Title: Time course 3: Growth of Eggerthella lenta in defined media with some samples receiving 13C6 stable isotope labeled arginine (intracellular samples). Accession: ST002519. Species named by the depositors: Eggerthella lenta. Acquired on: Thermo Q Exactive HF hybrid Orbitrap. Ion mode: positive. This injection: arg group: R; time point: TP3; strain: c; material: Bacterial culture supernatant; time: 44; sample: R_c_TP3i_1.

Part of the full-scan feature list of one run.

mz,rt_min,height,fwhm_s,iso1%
265.177,6.09,1.0e5,14,-
214.052,6.10,8.1e4,23,-
196.118,6.11,5.9e4,4,-
159.027,6.11,4.5e4,21,-
213.967,6.11,3.9e4,20,-
272.143,6.11,3.8e4,16,-
362.759,6.12,1.4e5,4,46
320.884,6.12,4.1e4,37,-
106.050,6.12,3.6e4,8,-
231.130,6.14,5.8e4,10,-
140.090,6.16,9.5e4,4,-
214.126,6.16,6.2e4,13,-
384.772,6.17,4.2e5,5,41
120.103,6.17,2.1e5,14,-
256.851,6.17,1.2e5,5,44
77.039,6.18,5.7e5,4,-
351.244,6.18,1.9e5,4,74
196.152,6.18,5.7e4,18,-
336.568,6.18,5.3e4,4,-
195.123,6.18,5.0e4,4,-
221.170,6.19,4.8e5,4,23
214.034,6.19,2.5e5,11,-
526.362,6.19,1.4e5,5,67
98.071,6.19,1.3e5,8,-
214.119,6.19,8.4e4,12,-
74.109,6.19,6.0e4,19,-
218.212,6.19,4.6e4,37,-
214.977,6.19,8.7e4,9,-
213.207,6.19,8.7e4,10,-
144.113,6.19,4.1e4,49,-
61.053,6.20,2.8e5,4,-
158.024,6.20,1.3e5,9,-
445.636,6.20,9.3e4,7,70
197.168,6.20,9.2e4,11,-
196.220,6.20,6.9e4,28,-
215.109,6.20,4.6e4,4,-
74.102,6.20,3.5e4,8,-
313.144,6.21,5.9e4,46,-
120.066,6.23,1.9e5,89,-
215.105,6.23,1.1e5,21,-
199.157,6.23,1.1e5,3,-
485.359,6.23,8.9e4,6,-
214.060,6.23,7.7e4,15,-
239.139,6.23,7.5e4,3,-
214.122,6.23,7.3e4,8,-
77.039,6.24,6.0e5,5,-
351.195,6.24,6.5e4,5,-
334.479,6.24,6.1e4,6,-
214.204,6.24,4.0e4,6,-
628.382,6.24,3.8e4,9,-
273.254,6.25,3.7e4,7,-
265.177,6.26,1.0e5,11,-
207.113,6.26,7.1e4,4,-
196.118,6.26,6.3e4,16,-
194.139,6.26,4.1e4,39,-
214.113,6.27,2.2e5,8,-
74.094,6.27,2.1e5,9,-
74.085,6.27,8.1e4,8,-
159.027,6.27,4.0e4,11,-
196.191,6.27,4.0e4,10,-
225.123,6.29,5.9e4,8,-
226.192,6.29,5.1e4,43,-
223.054,6.29,3.8e4,30,-
212.212,6.29,3.6e4,4,-
77.039,6.30,6.2e5,5,-
95.049,6.30,1.9e5,102,-
261.127,6.31,5.6e4,7,-
214.032,6.33,2.9e5,25,-
142.004,6.33,1.4e5,5,-
90.055,6.34,3.8e5,13,-
214.116,6.34,1.5e5,3,-
136.097,6.34,6.9e4,6,-
213.968,6.34,5.1e4,14,-
214.149,6.35,2.4e5,5,-
118.069,6.35,3.7e4,15,-
253.128,6.36,1.1e5,6,-
298.186,6.36,6.2e4,6,-
77.039,6.37,5.4e5,2,-
198.177,6.37,2.4e5,46,-
60.065,6.37,1.6e5,7,-
270.155,6.37,1.5e5,5,-
74.098,6.38,3.7e5,6,-
173.128,6.38,1.3e5,3,-
197.167,6.38,8.7e4,7,-
90.055,6.39,3.9e5,12,-
214.145,6.39,3.1e5,5,-
106.086,6.39,2.0e5,15,-
86.060,6.39,1.9e5,7,-
127.087,6.39,9.4e4,5,-
74.108,6.39,7.6e4,9,-
234.956,6.39,4.5e4,22,-
60.045,6.40,2.8e5,6,-
214.123,6.40,8.8e4,13,-
152.057,6.40,4.4e4,3,-
628.384,6.40,4.1e4,7,-
214.211,6.40,4.0e4,22,-
102.128,6.42,4.1e5,20,-
73.076,6.42,3.8e5,6,-
88.076,6.43,2.4e5,2,-
214.060,6.43,9.6e4,12,-
246.862,6.43,4.6e4,8,-
273.254,6.45,3.7e4,7,-
200.074,6.46,4.0e4,32,-
88.076,6.48,2.0e5,8,-
231.103,6.48,6.2e4,23,-
64.016,6.48,5.9e4,23,-
60.045,6.49,2.6e5,5,-
180.102,6.49,1.6e5,4,-
145.134,6.49,4.4e4,6,-
106.050,6.49,4.0e4,14,-
304.892,6.49,3.7e4,6,-
77.039,6.50,6.2e5,5,8
193.930,6.50,5.0e4,41,-
225.123,6.50,4.5e4,3,-
133.927,6.50,4.1e4,42,-
89.107,6.50,3.9e4,13,-
116.143,6.51,3.7e4,14,-
196.166,6.52,4.0e5,11,21
114.091,6.52,3.1e5,69,-
145.170,6.52,2.7e5,22,8
214.029,6.52,2.1e5,4,-
113.107,6.52,1.9e5,19,10
214.119,6.52,1.1e5,9,-
156.150,6.52,7.7e4,67,-
214.054,6.52,6.7e4,10,-
200.164,6.52,4.5e4,51,-
186.196,6.52,4.2e4,55,-
128.118,6.53,4.4e5,73,-
214.112,6.53,2.4e5,15,-
85.076,6.53,2.1e5,42,-
142.004,6.53,1.7e5,43,-
209.946,6.53,6.1e4,26,-
195.123,6.53,4.2e4,10,-
146.118,6.54,9.7e4,5,-
74.101,6.54,7.6e4,3,-
214.977,6.54,7.4e4,16,-
117.139,6.55,1.0e5,26,-
213.207,6.55,7.4e4,12,-
233.122,6.55,5.6e4,54,-
274.274,6.55,5.2e4,9,-
118.069,6.55,5.1e4,12,-
214.205,6.55,4.1e4,21,-
196.179,6.56,2.0e5,25,-
60.064,6.56,1.5e5,3,-
76.076,6.56,9.8e4,3,-
196.149,6.56,4.3e4,3,-
196.221,6.57,6.0e4,25,-
214.042,6.57,4.1e4,6,-
195.123,6.57,3.8e4,11,-
73.076,6.58,3.9e5,7,-
87.094,6.58,7.4e4,20,-
60.058,6.58,5.2e4,14,-
215.109,6.58,4.6e4,6,-
254.161,6.58,3.6e4,2,-
77.039,6.59,5.9e5,4,-
157.109,6.59,2.1e5,3,-
130.086,6.59,1.4e5,11,-
198.181,6.59,1.3e5,3,-
184.933,6.59,7.7e4,11,-
196.156,6.59,7.0e4,23,-
214.312,6.59,3.8e4,8,-
166.107,6.60,3.7e4,9,-
214.029,6.61,2.0e5,4,-
709.073,6.62,5.0e4,4,-
711.071,6.63,1.6e5,3,-
214.064,6.63,1.4e5,6,-
713.068,6.63,1.1e5,4,-
717.063,6.63,5.9e4,4,-
216.073,6.63,4.7e4,7,-
70.065,6.65,4.9e5,18,-
101.107,6.65,4.6e5,15,7
128.118,6.65,3.8e5,52,9
90.055,6.65,3.4e5,7,-
95.049,6.65,1.7e5,4,-
360.202,6.65,1.1e5,3,-
715.065,6.65,9.6e4,5,-
158.035,6.66,4.0e4,6,-
437.179,6.66,3.6e4,92,-
196.120,6.67,7.2e4,15,-
214.129,6.67,6.7e4,11,-
196.183,6.67,6.4e4,23,-
198.196,6.67,6.2e4,16,-
239.150,6.67,5.1e4,7,-
196.910,6.67,3.9e4,4,-
214.070,6.68,2.6e5,6,8
92.037,6.68,2.3e5,4,-
84.911,6.68,2.0e5,4,-
134.118,6.68,1.9e5,13,-
75.094,6.68,1.0e5,31,-
184.181,6.68,9.9e4,55,-
93.074,6.68,6.9e4,35,-
198.907,6.68,4.8e4,4,-
167.129,6.68,4.3e4,13,-
143.154,6.68,4.1e4,34,-
88.089,6.68,3.6e4,6,-
210.112,6.68,1.2e5,4,-
214.029,6.70,1.8e5,3,-
92.037,6.71,2.6e5,17,-
214.049,6.71,5.7e4,11,-
214.211,6.71,4.2e4,8,-
